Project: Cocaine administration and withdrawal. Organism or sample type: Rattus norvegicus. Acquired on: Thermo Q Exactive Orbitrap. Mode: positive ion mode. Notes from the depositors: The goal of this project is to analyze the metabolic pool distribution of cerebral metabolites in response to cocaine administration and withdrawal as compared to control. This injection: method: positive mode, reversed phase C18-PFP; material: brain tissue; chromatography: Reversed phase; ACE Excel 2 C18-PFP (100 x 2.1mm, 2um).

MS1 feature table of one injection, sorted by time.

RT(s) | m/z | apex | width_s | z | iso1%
236 | 977.1 | 5.2e4 | 2 | - | -
236 | 838.5 | 4.5e4 | 3 | - | -
236 | 973.5 | 4.3e4 | 4 | - | -
236 | 810.8 | 4.1e4 | 4 | - | -
236 | 213.0 | 4.0e4 | 10 | - | -
236 | 937.3 | 3.9e4 | 2 | - | -
236 | 847.4 | 3.8e4 | 3 | - | -
236 | 797.4 | 3.8e4 | 4 | - | -
236 | 856.3 | 3.8e4 | 1 | - | -
236 | 975.9 | 3.8e4 | 2 | - | -
236 | 89.3 | 3.7e4 | 7 | - | -
236 | 819.2 | 3.5e4 | 5 | - | -
236 | 794.8 | 3.2e4 | 2 | - | -
236 | 963.9 | 7.3e4 | 2 | - | -
236 | 965.9 | 6.9e4 | 4 | - | -
236 | 974.4 | 6.0e4 | 2 | 1 | 70
236 | 642.2 | 5.5e4 | 2 | - | -
236 | 983.0 | 4.2e4 | 4 | - | -
236 | 895.2 | 4.1e4 | 2 | 1 | 61
236 | 979.1 | 4.1e4 | 2 | - | -
236 | 843.5 | 4.0e4 | 3 | - | -
236 | 967.7 | 3.9e4 | 3 | - | -
236 | 798.5 | 3.6e4 | 2 | - | -
236 | 867.0 | 3.5e4 | 2 | - | -
236 | 844.9 | 3.5e4 | 2 | - | -
236 | 850.6 | 3.2e4 | 3 | - | -
236 | 988.1 | 3.2e4 | 2 | - | -
237 | 855.7 | 8.0e4 | 1 | - | -
237 | 796.0 | 4.0e4 | 3 | - | -
237 | 898.3 | 3.9e4 | 3 | - | -
237 | 317.2 | 3.9e4 | 3 | - | -
237 | 916.8 | 3.7e4 | 3 | - | -
237 | 944.8 | 3.2e4 | 4 | - | -
237 | 943.2 | 3.0e4 | 4 | - | -
237 | 897.4 | 3.0e4 | 3 | - | -
237 | 534.0 | 9.8e4 | 2 | - | -
237 | 524.8 | 8.0e4 | 2 | 1 | 35
237 | 516.3 | 4.4e4 | 2 | - | -
237 | 526.4 | 4.2e4 | 4 | - | -
237 | 906.2 | 3.8e4 | 4 | - | -
237 | 880.4 | 3.1e4 | 2 | - | -
237 | 823.4 | 7.1e4 | 2 | - | -
237 | 824.6 | 6.4e4 | 2 | - | -
237 | 844.6 | 5.3e4 | 2 | - | -
237 | 807.9 | 4.5e4 | 4 | - | -
237 | 535.9 | 4.3e4 | 2 | - | -
237 | 814.3 | 4.3e4 | 2 | - | -
237 | 219.4 | 3.5e4 | 3 | - | -
237 | 901.1 | 3.2e4 | 3 | - | -
237 | 318.2 | 3.1e4 | 3 | - | -
237 | 969.4 | 3.0e4 | 3 | - | -
238 | 821.2 | 7.8e4 | 2 | 1 | 62
238 | 203.1 | 7.1e4 | 3 | - | -
238 | 836.8 | 5.2e4 | 5 | - | -
238 | 305.2 | 4.9e4 | 2 | - | -
238 | 813.4 | 4.7e4 | 3 | - | -
238 | 841.6 | 4.6e4 | 2 | - | -
238 | 786.1 | 3.5e4 | 3 | - | -
238 | 887.8 | 3.5e4 | 4 | - | -
238 | 886.9 | 3.4e4 | 2 | - | -
238 | 853.4 | 3.3e4 | 5 | - | -
238 | 869.4 | 3.0e4 | 3 | - | -
238 | 822.9 | 3.7e4 | 3 | - | -
238 | 768.5 | 3.7e4 | 2 | - | -
238 | 757.3 | 3.2e4 | 2 | - | -
239 | 770.7 | 5.7e4 | 3 | 1 | 45
239 | 242.0 | 5.2e4 | 2 | - | -
239 | 772.8 | 5.0e4 | 2 | - | -
239 | 833.1 | 3.7e4 | 2 | - | -
239 | 842.1 | 3.5e4 | 3 | - | -
239 | 538.3 | 4.1e4 | 3 | - | -
239 | 548.3 | 4.0e4 | 3 | 1 | 45
239 | 912.6 | 3.8e4 | 2 | - | -
239 | 546.7 | 5.4e4 | 4 | - | -
240 | 716.5 | 3.7e4 | 3 | 1 | 35
240 | 374.4 | 4.2e4 | 3 | - | -
240 | 879.3 | 3.0e4 | 6 | - | -
241 | 775.8 | 9.3e4 | 2 | 1 | 28
241 | 428.3 | 5.1e4 | 2 | - | -
241 | 789.4 | 4.7e4 | 4 | - | -
241 | 246.2 | 4.5e4 | 2 | - | -
241 | 570.4 | 4.5e4 | 2 | 1 | 29
241 | 781.1 | 3.5e4 | 5 | - | -
241 | 768.5 | 1.2e5 | 3 | - | -
241 | 578.0 | 1.0e5 | 3 | - | -
241 | 775.2 | 6.5e4 | 3 | 1 | 76
241 | 568.8 | 5.3e4 | 2 | 1 | 54
241 | 391.1 | 5.2e4 | 2 | - | -
241 | 790.3 | 4.7e4 | 3 | 1 | 28
241 | 785.5 | 3.3e4 | 4 | - | -
242 | 774.1 | 7.7e4 | 3 | - | -
242 | 958.1 | 7.4e4 | 3 | - | -
242 | 786.4 | 5.0e4 | 4 | - | -
242 | 802.7 | 3.2e4 | 4 | - | -
242 | 951.4 | 6.2e4 | 3 | - | -
242 | 936.7 | 5.8e4 | 3 | - | -
242 | 976.3 | 4.6e4 | 5 | - | -
242 | 969.5 | 4.0e4 | 3 | 1 | 56
242 | 807.6 | 3.5e4 | 3 | - | -
242 | 903.7 | 3.0e4 | 2 | - | -
